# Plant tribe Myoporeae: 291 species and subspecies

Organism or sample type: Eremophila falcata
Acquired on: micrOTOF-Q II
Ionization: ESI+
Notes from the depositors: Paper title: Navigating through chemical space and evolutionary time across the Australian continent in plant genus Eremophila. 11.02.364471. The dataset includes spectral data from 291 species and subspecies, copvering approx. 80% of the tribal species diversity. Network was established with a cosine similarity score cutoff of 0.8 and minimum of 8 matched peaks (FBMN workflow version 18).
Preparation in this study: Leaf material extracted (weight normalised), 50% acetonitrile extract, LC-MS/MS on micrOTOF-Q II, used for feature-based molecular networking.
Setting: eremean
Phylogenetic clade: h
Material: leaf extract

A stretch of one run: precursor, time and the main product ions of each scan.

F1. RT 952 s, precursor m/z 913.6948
- 109.101 : 0.05
- 177.166 : 0.14
- 189.167 : 0.06
- 195.175 : 0.06
- 421.350 : 0.09
- 439.358 : 0.57
- 440.365 : 0.14
- 457.365 : 1.00
- 458.372 : 0.26
- 459.376 : 0.06

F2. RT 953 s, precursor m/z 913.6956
- 109.099 : 0.07
- 177.165 : 0.20
- 195.174 : 0.08
- 409.342 : 0.07
- 421.347 : 0.09
- 439.357 : 0.52
- 440.367 : 0.13
- 457.365 : 1.00
- 458.367 : 0.31
- 459.372 : 0.06

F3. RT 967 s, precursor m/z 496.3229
- 81.063 : 0.07
- 86.094 : 0.05
- 104.107 : 0.71
- 105.106 : 0.09
- 164.154 : 0.05
- 184.072 : 1.00
- 185.079 : 0.09
- 255.247 : 0.06
- 478.332 : 0.12

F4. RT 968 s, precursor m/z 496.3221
- 86.103 : 0.09
- 104.107 : 0.62
- 105.108 : 0.07
- 122.099 : 0.07
- 184.073 : 1.00
- 185.079 : 0.12
- 199.034 : 0.05
- 265.156 : 0.06
- 465.362 : 0.06
- 478.325 : 0.09

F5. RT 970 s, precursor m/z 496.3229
- 86.096 : 0.05
- 104.108 : 0.39
- 105.108 : 0.05
- 184.073 : 1.00
- 184.124 : 0.05
- 185.080 : 0.04
- 313.278 : 0.04
- 479.378 : 0.04
- 480.320 : 0.04
- 481.340 : 0.04

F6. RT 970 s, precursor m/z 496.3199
- 86.094 : 0.05
- 104.107 : 0.77
- 105.115 : 0.05
- 184.075 : 1.00
- 185.074 : 0.04
- 204.208 : 0.05
- 258.118 : 0.04
- 301.261 : 0.04
- 313.340 : 0.04
- 478.313 : 0.07

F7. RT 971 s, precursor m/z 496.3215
- 86.094 : 0.04
- 104.107 : 0.75
- 105.107 : 0.07
- 125.000 : 0.07
- 184.073 : 1.00
- 185.078 : 0.05
- 237.246 : 0.03
- 257.146 : 0.03
- 478.330 : 0.08

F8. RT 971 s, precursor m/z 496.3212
- 86.098 : 0.07
- 104.109 : 0.63
- 105.109 : 0.05
- 184.074 : 1.00
- 185.080 : 0.08
- 258.108 : 0.07
- 263.121 : 0.04
- 313.277 : 0.07
- 478.332 : 0.08
- 479.329 : 0.05

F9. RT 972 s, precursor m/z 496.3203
- 86.101 : 0.06
- 104.107 : 0.62
- 105.111 : 0.04
- 166.059 : 0.04
- 184.073 : 1.00
- 185.074 : 0.07
- 258.110 : 0.03
- 293.145 : 0.03
- 313.270 : 0.05
- 478.332 : 0.08

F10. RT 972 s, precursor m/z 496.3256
- 86.098 : 0.06
- 104.108 : 0.80
- 105.034 : 0.03
- 184.074 : 1.00
- 185.078 : 0.04
- 258.114 : 0.05
- 313.272 : 0.11
- 314.256 : 0.04
- 478.333 : 0.08
- 479.329 : 0.03

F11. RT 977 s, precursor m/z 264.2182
- 60.044 : 0.15
- 81.068 : 0.39
- 93.070 : 0.20
- 95.086 : 0.16
- 107.083 : 0.19
- 109.099 : 0.09
- 121.101 : 1.00
- 149.135 : 0.19
- 150.132 : 0.08
- 205.198 : 0.14

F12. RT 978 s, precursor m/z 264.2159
- 60.046 : 0.10
- 81.070 : 0.34
- 93.069 : 0.23
- 95.087 : 0.12
- 107.084 : 0.11
- 109.100 : 0.14
- 121.101 : 1.00
- 122.104 : 0.13
- 149.133 : 0.25
- 205.198 : 0.13

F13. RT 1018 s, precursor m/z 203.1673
- 69.070 : 0.11
- 79.054 : 0.25
- 81.070 : 0.65
- 91.054 : 0.14
- 93.070 : 0.89
- 95.085 : 0.17
- 105.069 : 0.20
- 107.086 : 0.25
- 121.101 : 1.00
- 149.132 : 0.13

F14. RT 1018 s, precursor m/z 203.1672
- 69.069 : 0.13
- 79.054 : 0.28
- 81.070 : 0.64
- 91.054 : 0.19
- 93.070 : 0.81
- 95.086 : 0.20
- 105.069 : 0.16
- 107.086 : 0.28
- 121.101 : 1.00
- 149.132 : 0.11

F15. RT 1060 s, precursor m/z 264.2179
- 60.044 : 0.13
- 81.069 : 0.37
- 93.069 : 0.26
- 95.086 : 0.13
- 107.085 : 0.14
- 121.102 : 1.00
- 123.113 : 0.15
- 135.118 : 0.13
- 149.134 : 0.18
- 205.195 : 0.18

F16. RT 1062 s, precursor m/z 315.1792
- 67.054 : 0.18
- 79.055 : 0.03
- 81.070 : 0.06
- 109.101 : 1.00
- 110.105 : 0.05
- 189.094 : 0.07
- 207.103 : 0.17
- 208.100 : 0.03
- 231.097 : 0.03
- 245.116 : 0.05

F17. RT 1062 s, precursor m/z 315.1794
- 67.054 : 0.19
- 81.070 : 0.07
- 109.101 : 1.00
- 110.105 : 0.06
- 189.091 : 0.04
- 207.103 : 0.16
- 208.105 : 0.02
- 231.104 : 0.05
- 232.105 : 0.02
- 245.120 : 0.03

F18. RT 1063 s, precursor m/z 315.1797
- 67.055 : 0.17
- 68.056 : 0.02
- 81.070 : 0.09
- 107.085 : 0.02
- 109.102 : 1.00
- 110.105 : 0.07
- 189.092 : 0.06
- 207.102 : 0.12
- 231.101 : 0.06
- 245.119 : 0.02

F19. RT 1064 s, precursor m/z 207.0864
- 69.069 : 0.15
- 79.055 : 0.18
- 81.069 : 0.58
- 91.053 : 0.16
- 93.070 : 0.75
- 94.074 : 0.18
- 105.070 : 0.15
- 107.087 : 0.21
- 121.101 : 1.00
- 122.105 : 0.19

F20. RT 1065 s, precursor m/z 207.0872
- 79.053 : 0.30
- 81.069 : 0.73
- 91.056 : 0.25
- 93.070 : 0.99
- 95.086 : 0.24
- 105.072 : 0.15
- 107.087 : 0.27
- 109.102 : 0.17
- 121.102 : 1.00
- 122.105 : 0.26

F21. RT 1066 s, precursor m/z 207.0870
- 79.055 : 0.20
- 81.069 : 0.57
- 93.071 : 0.86
- 95.085 : 0.18
- 105.070 : 0.27
- 107.084 : 0.28
- 121.102 : 1.00
- 122.103 : 0.22
- 143.085 : 0.17
- 174.069 : 0.17

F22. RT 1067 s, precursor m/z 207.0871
- 69.071 : 0.22
- 79.054 : 0.19
- 81.071 : 0.79
- 91.053 : 0.30
- 93.071 : 0.98
- 95.086 : 0.33
- 107.088 : 0.19
- 121.101 : 1.00
- 122.105 : 0.24
- 189.094 : 0.38

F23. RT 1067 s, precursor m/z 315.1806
- 67.054 : 0.14
- 69.069 : 0.02
- 81.070 : 0.07
- 109.101 : 1.00
- 110.105 : 0.08
- 189.093 : 0.07
- 207.101 : 0.16
- 208.105 : 0.02
- 231.103 : 0.03

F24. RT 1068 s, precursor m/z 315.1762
- 67.054 : 0.15
- 81.070 : 0.06
- 109.101 : 1.00
- 110.105 : 0.09
- 161.096 : 0.04
- 189.091 : 0.06
- 207.100 : 0.19
- 231.106 : 0.06

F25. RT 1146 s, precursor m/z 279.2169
- 67.054 : 0.75
- 69.069 : 0.12
- 81.070 : 1.00
- 95.086 : 0.67
- 96.089 : 0.10
- 105.068 : 0.12
- 107.084 : 0.10
- 109.103 : 0.45
- 121.104 : 0.07
- 123.117 : 0.15

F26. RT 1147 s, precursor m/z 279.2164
- 67.055 : 0.58
- 79.053 : 0.09
- 81.070 : 1.00
- 95.087 : 0.52
- 96.086 : 0.14
- 105.070 : 0.09
- 107.087 : 0.10
- 109.101 : 0.58
- 121.103 : 0.10
- 123.119 : 0.15

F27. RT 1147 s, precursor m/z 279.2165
- 67.054 : 0.65
- 79.053 : 0.20
- 81.070 : 1.00
- 93.068 : 0.16
- 95.086 : 0.73
- 96.092 : 0.11
- 107.086 : 0.19
- 109.103 : 0.53
- 121.099 : 0.17
- 123.114 : 0.24

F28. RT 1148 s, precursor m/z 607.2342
- 147.114 : 0.98
- 173.135 : 0.91
- 519.238 : 1.00

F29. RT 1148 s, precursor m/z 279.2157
- 67.055 : 1.00
- 69.071 : 0.10
- 81.070 : 1.00
- 82.073 : 0.12
- 95.085 : 0.84
- 109.102 : 0.41
- 119.085 : 0.13
- 123.115 : 0.32
- 131.082 : 0.11
- 149.131 : 0.10

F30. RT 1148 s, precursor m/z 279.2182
- 67.054 : 1.00
- 79.053 : 0.13
- 81.070 : 0.96
- 82.074 : 0.13
- 93.070 : 0.14
- 95.086 : 0.96
- 96.087 : 0.15
- 109.102 : 0.54
- 123.120 : 0.20
- 137.135 : 0.13

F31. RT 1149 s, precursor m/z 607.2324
- 110.072 : 0.45
- 141.089 : 0.47
- 236.252 : 0.42
- 547.235 : 1.00
- 548.243 : 0.96
- 579.252 : 0.44

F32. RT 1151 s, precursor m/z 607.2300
- 82.075 : 0.50
- 123.079 : 0.38
- 140.083 : 0.38
- 189.160 : 0.48
- 219.164 : 0.41
- 547.238 : 1.00
- 579.259 : 0.67

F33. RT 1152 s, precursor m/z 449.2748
- 145.032 : 0.14
- 177.055 : 1.00
- 178.058 : 0.11
- 195.065 : 0.04
- 203.199 : 0.03
- 351.286 : 0.04
- 413.373 : 0.04

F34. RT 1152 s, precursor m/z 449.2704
- 109.100 : 0.03
- 117.033 : 0.03
- 145.029 : 0.11
- 146.025 : 0.04
- 177.056 : 1.00
- 178.056 : 0.12

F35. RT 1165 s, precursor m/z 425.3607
- 81.071 : 0.25
- 95.087 : 0.37
- 109.104 : 0.16
- 123.115 : 0.22
- 137.133 : 1.00
- 138.135 : 0.16
- 149.131 : 0.11
- 163.148 : 0.11
- 407.366 : 0.11
- 408.376 : 0.10

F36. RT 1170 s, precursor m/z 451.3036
- 243.177 : 0.12
- 267.215 : 0.20
- 293.194 : 0.35
- 323.200 : 0.55
- 324.200 : 0.26
- 403.297 : 0.37
- 404.300 : 0.13
- 421.308 : 1.00
- 422.315 : 0.43
- 433.311 : 0.40

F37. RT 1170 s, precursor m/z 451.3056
- 243.175 : 0.27
- 267.204 : 0.19
- 293.191 : 0.28
- 323.202 : 0.60
- 324.200 : 0.16
- 403.298 : 0.48
- 415.294 : 0.16
- 421.312 : 1.00
- 422.309 : 0.41
- 433.309 : 0.29

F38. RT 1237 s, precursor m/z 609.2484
- 351.253 : 0.51
- 531.233 : 0.36
- 591.262 : 1.00
- 592.274 : 0.49

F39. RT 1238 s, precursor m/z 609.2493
- 235.167 : 0.24
- 249.079 : 0.23
- 313.174 : 0.30
- 559.243 : 0.29
- 591.262 : 1.00
- 592.256 : 0.40

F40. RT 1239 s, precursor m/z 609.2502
- 147.116 : 0.25
- 327.176 : 0.18
- 549.252 : 0.29
- 559.222 : 0.21
- 591.249 : 1.00
- 592.271 : 0.61
- 592.391 : 0.30

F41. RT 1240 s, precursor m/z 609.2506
- 81.071 : 0.14
- 176.079 : 0.16
- 281.275 : 0.13
- 518.329 : 0.14
- 531.227 : 0.21
- 559.218 : 0.20
- 591.261 : 1.00
- 592.269 : 0.48
- 592.597 : 0.15
- 593.265 : 0.15

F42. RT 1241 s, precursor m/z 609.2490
- 107.091 : 0.21
- 531.233 : 0.16
- 532.292 : 0.16
- 559.238 : 0.16
- 577.247 : 0.17
- 591.262 : 1.00
- 592.257 : 0.65
- 592.393 : 0.19
- 593.365 : 0.21

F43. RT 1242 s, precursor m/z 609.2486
- 515.243 : 0.20
- 531.229 : 0.34
- 559.226 : 0.23
- 559.281 : 0.16
- 560.858 : 0.16
- 591.261 : 1.00
- 591.341 : 0.31
- 592.267 : 0.53

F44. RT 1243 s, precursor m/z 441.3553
- 95.085 : 0.49
- 107.086 : 0.23
- 109.102 : 0.47
- 121.101 : 0.28
- 137.134 : 0.26
- 151.146 : 0.25
- 177.164 : 1.00
- 189.163 : 0.47
- 203.182 : 0.25
- 423.359 : 0.37

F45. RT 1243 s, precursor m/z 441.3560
- 95.086 : 0.75
- 109.101 : 0.57
- 121.102 : 0.36
- 133.101 : 0.42
- 135.117 : 0.43
- 137.131 : 0.48
- 177.164 : 1.00
- 189.162 : 0.52
- 203.181 : 0.66
- 423.364 : 0.45

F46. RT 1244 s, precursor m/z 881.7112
- 151.147 : 0.11
- 177.160 : 0.28
- 178.172 : 0.06
- 195.175 : 0.13
- 247.209 : 0.07
- 423.364 : 0.50
- 424.364 : 0.14
- 441.375 : 1.00
- 442.371 : 0.26
- 494.212 : 0.05

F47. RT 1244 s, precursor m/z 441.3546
- 95.086 : 0.47
- 109.102 : 0.46
- 121.102 : 0.33
- 135.114 : 0.26
- 137.131 : 0.37
- 175.147 : 0.27
- 177.163 : 1.00
- 189.165 : 0.34
- 203.181 : 0.32
- 423.362 : 0.36

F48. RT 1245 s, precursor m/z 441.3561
- 81.069 : 0.26
- 95.086 : 0.45
- 109.102 : 0.29
- 135.116 : 0.27
- 137.134 : 0.23
- 149.134 : 0.23
- 177.166 : 1.00
- 189.164 : 0.37
- 203.179 : 0.27
- 423.365 : 0.27

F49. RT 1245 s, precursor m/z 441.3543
- 95.087 : 0.44
- 109.101 : 0.37
- 121.100 : 0.29
- 135.116 : 0.36
- 137.133 : 0.24
- 177.163 : 1.00
- 189.166 : 0.38
- 191.182 : 0.23
- 203.180 : 0.23
- 423.368 : 0.38

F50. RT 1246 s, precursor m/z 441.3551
- 95.085 : 0.55
- 109.102 : 0.40
- 135.117 : 0.29
- 137.131 : 0.41
- 147.115 : 0.39
- 177.164 : 1.00
- 189.163 : 0.44
- 191.182 : 0.30
- 215.181 : 0.36
- 423.363 : 0.42

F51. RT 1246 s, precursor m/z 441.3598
- 95.086 : 0.57
- 107.085 : 0.42
- 109.102 : 0.53
- 121.100 : 0.32
- 135.117 : 0.27
- 137.134 : 0.39
- 177.165 : 1.00
- 189.162 : 0.34
- 203.182 : 0.36
- 423.359 : 0.50

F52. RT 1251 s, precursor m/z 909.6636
- 177.163 : 0.11
- 241.215 : 0.06
- 259.169 : 0.07
- 409.349 : 0.13
- 437.344 : 0.64
- 438.345 : 0.28
- 455.352 : 1.00
- 456.353 : 0.22
- 456.441 : 0.08
- 457.363 : 0.08

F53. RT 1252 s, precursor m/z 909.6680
- 177.167 : 0.19
- 261.184 : 0.04
- 391.351 : 0.07
- 409.350 : 0.27
- 410.346 : 0.09
- 437.341 : 0.74
- 438.341 : 0.19
- 455.351 : 1.00
- 456.360 : 0.33
- 457.353 : 0.06

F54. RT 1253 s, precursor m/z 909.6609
- 177.168 : 0.12
- 409.347 : 0.24
- 410.347 : 0.07
- 437.342 : 0.69
- 438.347 : 0.18
- 439.344 : 0.05
- 455.352 : 1.00
- 455.497 : 0.05
- 456.361 : 0.34
- 457.357 : 0.06

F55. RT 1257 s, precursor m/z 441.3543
- 81.070 : 0.30
- 95.086 : 0.54
- 109.100 : 0.56
- 133.101 : 0.32
- 135.117 : 0.36
- 177.164 : 1.00
- 189.165 : 0.51
- 201.163 : 0.52
- 203.179 : 0.75
- 217.196 : 0.37

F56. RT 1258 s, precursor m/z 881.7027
- 177.171 : 0.06
- 203.183 : 0.06
- 205.195 : 0.06
- 411.364 : 0.19
- 412.352 : 0.06
- 423.366 : 0.48
- 424.365 : 0.12
- 441.376 : 1.00
- 442.374 : 0.48
- 443.377 : 0.06

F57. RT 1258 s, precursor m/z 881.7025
- 177.163 : 0.19
- 217.192 : 0.15
- 411.357 : 0.19
- 412.368 : 0.11
- 423.365 : 0.43
- 424.365 : 0.19
- 425.361 : 0.06
- 441.376 : 1.00
- 442.378 : 0.36
- 443.387 : 0.09

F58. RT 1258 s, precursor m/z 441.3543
- 95.084 : 0.57
- 109.102 : 0.49
- 121.101 : 0.39
- 135.116 : 0.37
- 161.133 : 0.36
- 175.146 : 0.36
- 177.164 : 1.00
- 189.164 : 0.46
- 201.167 : 0.49
- 203.181 : 0.47

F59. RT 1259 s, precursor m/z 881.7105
- 109.101 : 0.07
- 177.161 : 0.15
- 189.161 : 0.08
- 217.185 : 0.05
- 411.367 : 0.23
- 412.366 : 0.11
- 423.363 : 0.45
- 424.363 : 0.14
- 441.372 : 1.00
- 442.378 : 0.39

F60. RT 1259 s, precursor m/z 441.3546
- 95.087 : 0.65
- 109.102 : 0.47
- 135.119 : 0.58
- 137.132 : 0.55
- 149.135 : 0.38
- 177.167 : 1.00
- 189.163 : 0.60
- 201.162 : 0.38
- 203.180 : 0.55
- 423.364 : 0.48

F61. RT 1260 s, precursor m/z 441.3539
- 95.086 : 0.44
- 109.101 : 0.47
- 121.101 : 0.46
- 133.101 : 0.26
- 177.164 : 1.00
- 189.164 : 0.34
- 191.177 : 0.38
- 201.162 : 0.29
- 203.179 : 0.34
- 423.357 : 0.26

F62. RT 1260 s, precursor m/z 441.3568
- 95.086 : 0.42
- 109.100 : 0.52
- 121.102 : 0.32
- 137.132 : 0.47
- 149.133 : 0.33
- 177.164 : 1.00
- 189.165 : 0.43
- 203.179 : 0.46
- 217.196 : 0.31
- 423.363 : 0.34

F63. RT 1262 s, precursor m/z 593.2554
- 189.166 : 0.27
- 447.210 : 0.27
- 591.261 : 1.00
- 591.341 : 0.56

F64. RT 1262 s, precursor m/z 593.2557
- 468.551 : 0.24
- 533.252 : 0.18
- 591.260 : 1.00

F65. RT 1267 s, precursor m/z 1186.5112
- 593.272 : 1.00
- 593.491 : 0.05
- 594.278 : 0.61
- 594.392 : 0.12
- 595.265 : 0.15

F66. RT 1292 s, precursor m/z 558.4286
- 123.119 : 0.11
- 149.134 : 0.17
- 173.097 : 0.12
- 175.114 : 0.12
- 205.197 : 1.00
- 206.198 : 0.16
- 227.140 : 0.21
- 245.160 : 0.11
- 283.205 : 0.29
- 301.214 : 0.22

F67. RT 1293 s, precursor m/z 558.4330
- 109.102 : 0.18
- 123.118 : 0.26
- 149.136 : 0.14
- 173.092 : 0.09
- 205.193 : 1.00
- 206.201 : 0.10
- 227.140 : 0.13
- 227.179 : 0.09
- 283.206 : 0.16
- 301.213 : 0.17

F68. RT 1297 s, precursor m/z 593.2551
- 100.078 : 0.28
- 177.067 : 0.27
- 184.118 : 0.26
- 287.189 : 0.25
- 533.246 : 1.00
- 534.247 : 0.42

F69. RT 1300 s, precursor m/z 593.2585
- 273.238 : 0.15
- 335.274 : 0.16
- 459.215 : 0.16
- 533.251 : 1.00
- 534.245 : 0.42
- 534.301 : 0.29
- 535.264 : 0.18
- 591.286 : 0.16

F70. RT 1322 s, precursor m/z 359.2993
- 71.086 : 0.99
- 81.070 : 0.45
- 83.084 : 0.56
- 85.101 : 1.00
- 95.085 : 0.84
- 97.102 : 0.43
- 109.102 : 0.47
- 123.115 : 0.40
- 267.266 : 0.34
- 341.302 : 0.30

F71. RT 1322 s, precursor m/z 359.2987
- 67.055 : 0.16
- 71.085 : 1.00
- 81.069 : 0.41
- 83.084 : 0.37
- 85.101 : 0.64
- 95.086 : 0.81
- 97.101 : 0.24
- 109.102 : 0.31
- 123.117 : 0.24
- 267.273 : 0.20

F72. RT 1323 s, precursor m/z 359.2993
- 67.053 : 0.19
- 71.085 : 1.00
- 81.069 : 0.48
- 83.087 : 0.22
- 85.102 : 0.84
- 95.086 : 0.67
- 97.101 : 0.33
- 109.103 : 0.26
- 267.272 : 0.25
- 341.313 : 0.22

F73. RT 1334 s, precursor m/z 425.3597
- 81.070 : 0.25
- 95.087 : 0.44
- 109.101 : 0.25
- 121.102 : 0.10
- 123.117 : 0.22
- 137.132 : 1.00
- 138.136 : 0.15
- 145.102 : 0.10
- 149.132 : 0.21
- 187.151 : 0.10

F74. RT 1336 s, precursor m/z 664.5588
- 137.134 : 0.08
- 179.179 : 0.08
- 187.140 : 0.13
- 193.196 : 0.10
- 256.934 : 0.08
- 367.341 : 0.18
- 368.335 : 0.10
- 425.375 : 1.00
- 426.383 : 0.28
- 427.371 : 0.09

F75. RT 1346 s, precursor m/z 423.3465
- 81.070 : 0.24
- 95.087 : 0.26
- 109.102 : 0.24
- 123.117 : 0.37
- 135.121 : 0.10
- 137.133 : 1.00
- 138.135 : 0.22
- 179.188 : 0.11
- 189.162 : 0.12
- 191.173 : 0.11

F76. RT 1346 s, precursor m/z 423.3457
- 81.069 : 0.34
- 83.085 : 0.12
- 95.087 : 0.40
- 109.101 : 0.37
- 123.119 : 0.19
- 135.120 : 0.10
- 137.131 : 1.00
- 138.135 : 0.17
- 149.133 : 0.10
- 179.179 : 0.17

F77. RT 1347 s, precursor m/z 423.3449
- 81.069 : 0.37
- 95.086 : 0.37
- 96.089 : 0.11
- 109.100 : 0.24
- 121.102 : 0.12
- 123.118 : 0.29
- 137.133 : 1.00
- 138.138 : 0.13
- 149.134 : 0.10
- 179.180 : 0.12

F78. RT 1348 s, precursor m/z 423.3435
- 81.069 : 0.24
- 95.085 : 0.45
- 107.085 : 0.09
- 109.101 : 0.17
- 123.116 : 0.26
- 137.132 : 1.00
- 151.145 : 0.10
- 179.182 : 0.14
- 215.179 : 0.10
- 423.349 : 0.12

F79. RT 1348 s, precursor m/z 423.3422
- 81.069 : 0.47
- 95.086 : 0.42
- 109.102 : 0.42
- 123.117 : 0.27
- 133.101 : 0.09
- 135.115 : 0.13
- 137.134 : 1.00
- 138.136 : 0.16
- 179.177 : 0.15
- 205.206 : 0.11

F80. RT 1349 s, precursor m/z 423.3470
- 81.072 : 0.21
- 95.085 : 0.48
- 109.100 : 0.14
- 121.101 : 0.11
- 123.117 : 0.32
- 137.133 : 1.00
- 151.144 : 0.09
- 175.146 : 0.09
- 185.136 : 0.10
- 215.180 : 0.11

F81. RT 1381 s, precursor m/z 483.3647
- 140.114 : 0.65
- 141.126 : 0.61
- 229.161 : 0.70
- 261.190 : 1.00
- 410.346 : 0.85

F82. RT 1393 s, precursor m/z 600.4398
- 123.119 : 0.13
- 149.135 : 0.18
- 177.095 : 0.08
- 205.195 : 1.00
- 206.200 : 0.15
- 271.223 : 0.09
- 283.205 : 0.32
- 301.218 : 0.12
- 302.220 : 0.08
- 378.263 : 0.11

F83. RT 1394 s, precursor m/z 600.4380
- 123.119 : 0.21
- 149.133 : 0.18
- 173.091 : 0.08
- 205.196 : 1.00
- 206.198 : 0.19
- 223.195 : 0.11
- 271.211 : 0.12
- 283.207 : 0.41
- 284.206 : 0.12
- 301.215 : 0.18

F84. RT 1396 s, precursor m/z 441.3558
- 95.085 : 0.94
- 109.099 : 1.00
- 149.103 : 0.55
- 149.136 : 0.57
- 151.120 : 0.78
- 191.181 : 0.64
- 217.199 : 0.59
- 233.189 : 0.58
- 287.241 : 0.72
- 423.359 : 0.89

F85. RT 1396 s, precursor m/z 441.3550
- 92.071 : 0.48
- 95.083 : 1.00
- 111.115 : 0.46
- 135.117 : 0.80
- 147.119 : 0.48
- 191.175 : 0.51
- 205.200 : 0.39
- 233.189 : 0.74
- 287.252 : 0.74
- 406.359 : 0.47

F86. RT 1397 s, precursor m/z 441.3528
- 81.066 : 0.43
- 175.147 : 0.42
- 189.171 : 0.34
- 191.175 : 1.00
- 231.225 : 0.34
- 233.181 : 0.35
- 259.212 : 0.34
- 273.287 : 0.37
- 287.221 : 0.45
- 423.357 : 0.54

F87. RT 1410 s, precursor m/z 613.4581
- 109.103 : 0.66
- 119.096 : 0.55
- 259.219 : 0.97
- 261.234 : 0.70
- 333.249 : 0.51
- 335.257 : 0.66
- 337.268 : 0.55
- 348.255 : 0.51
- 373.273 : 0.69
- 595.462 : 1.00

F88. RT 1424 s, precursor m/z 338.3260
- 69.070 : 0.66
- 71.086 : 0.24
- 81.068 : 0.29
- 83.085 : 1.00
- 85.102 : 0.27
- 95.086 : 0.54
- 97.103 : 0.64
- 121.101 : 0.28
- 135.118 : 0.28
- 149.133 : 0.29

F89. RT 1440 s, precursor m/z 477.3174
- 109.101 : 0.81
- 110.106 : 0.15
- 119.087 : 0.11
- 161.133 : 0.16
- 207.102 : 1.00
- 208.123 : 0.10
- 313.253 : 0.08
- 315.197 : 0.59
- 316.205 : 0.11
- 449.337 : 0.24

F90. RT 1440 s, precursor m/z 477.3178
- 109.102 : 1.00
- 110.102 : 0.17
- 161.133 : 0.24
- 207.102 : 0.94
- 208.109 : 0.09
- 287.196 : 0.11
- 315.198 : 0.53
- 316.201 : 0.11
- 449.340 : 0.30
- 450.338 : 0.15

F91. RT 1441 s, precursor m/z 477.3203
- 81.070 : 0.10
- 105.066 : 0.11
- 109.101 : 0.85
- 110.105 : 0.16
- 119.086 : 0.12
- 207.102 : 1.00
- 208.109 : 0.21
- 287.194 : 0.12
- 315.197 : 0.57
- 449.350 : 0.15

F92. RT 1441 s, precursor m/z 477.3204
- 105.069 : 0.07
- 109.100 : 1.00
- 161.133 : 0.12
- 207.103 : 0.61
- 208.106 : 0.10
- 313.218 : 0.07
- 315.196 : 0.33
- 316.204 : 0.11
- 449.336 : 0.14
- 450.345 : 0.07

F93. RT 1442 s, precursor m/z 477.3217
- 67.056 : 0.06
- 109.102 : 1.00
- 161.131 : 0.20
- 207.103 : 0.72
- 208.106 : 0.15
- 231.102 : 0.09
- 313.208 : 0.12
- 315.198 : 0.47
- 316.191 : 0.08
- 449.347 : 0.17

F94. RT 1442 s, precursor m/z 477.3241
- 81.070 : 0.08
- 105.073 : 0.12
- 109.101 : 1.00
- 161.132 : 0.27
- 207.103 : 0.90
- 208.105 : 0.13
- 313.215 : 0.13
- 315.194 : 0.46
- 316.198 : 0.19
- 449.344 : 0.16

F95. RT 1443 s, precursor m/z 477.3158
- 105.071 : 0.20
- 109.101 : 1.00
- 110.108 : 0.12
- 161.137 : 0.12
- 207.102 : 0.92
- 208.102 : 0.13
- 315.196 : 0.46
- 316.210 : 0.12
- 449.358 : 0.16
- 450.350 : 0.11

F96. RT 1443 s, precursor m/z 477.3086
- 81.074 : 0.06
- 109.101 : 1.00
- 110.105 : 0.14
- 161.136 : 0.11
- 207.102 : 0.86
- 208.102 : 0.20
- 315.194 : 0.42
- 316.198 : 0.16
- 449.342 : 0.13
- 450.347 : 0.09

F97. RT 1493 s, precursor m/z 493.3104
- 81.073 : 0.13
- 109.101 : 1.00
- 161.133 : 0.15
- 285.189 : 0.15
- 287.203 : 0.36
- 299.203 : 0.12
- 311.202 : 0.13
- 321.192 : 0.13
- 475.322 : 0.65
- 476.325 : 0.28

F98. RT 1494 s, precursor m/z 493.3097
- 109.101 : 1.00
- 285.188 : 0.19
- 287.202 : 0.34
- 311.202 : 0.11
- 339.197 : 0.10
- 447.322 : 0.10
- 448.336 : 0.09
- 475.322 : 0.64
- 476.326 : 0.14
- 476.385 : 0.11

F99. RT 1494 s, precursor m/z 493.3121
- 107.085 : 0.13
- 109.101 : 1.00
- 285.183 : 0.18
- 287.199 : 0.45
- 321.186 : 0.10
- 367.215 : 0.10
- 447.340 : 0.11
- 475.315 : 0.42
- 476.324 : 0.16
- 477.328 : 0.13

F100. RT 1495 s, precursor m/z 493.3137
- 93.068 : 0.13
- 109.103 : 1.00
- 110.103 : 0.15
- 161.132 : 0.15
- 285.191 : 0.16
- 287.198 : 0.68
- 299.203 : 0.13
- 447.325 : 0.12
- 475.321 : 0.49
- 476.326 : 0.14
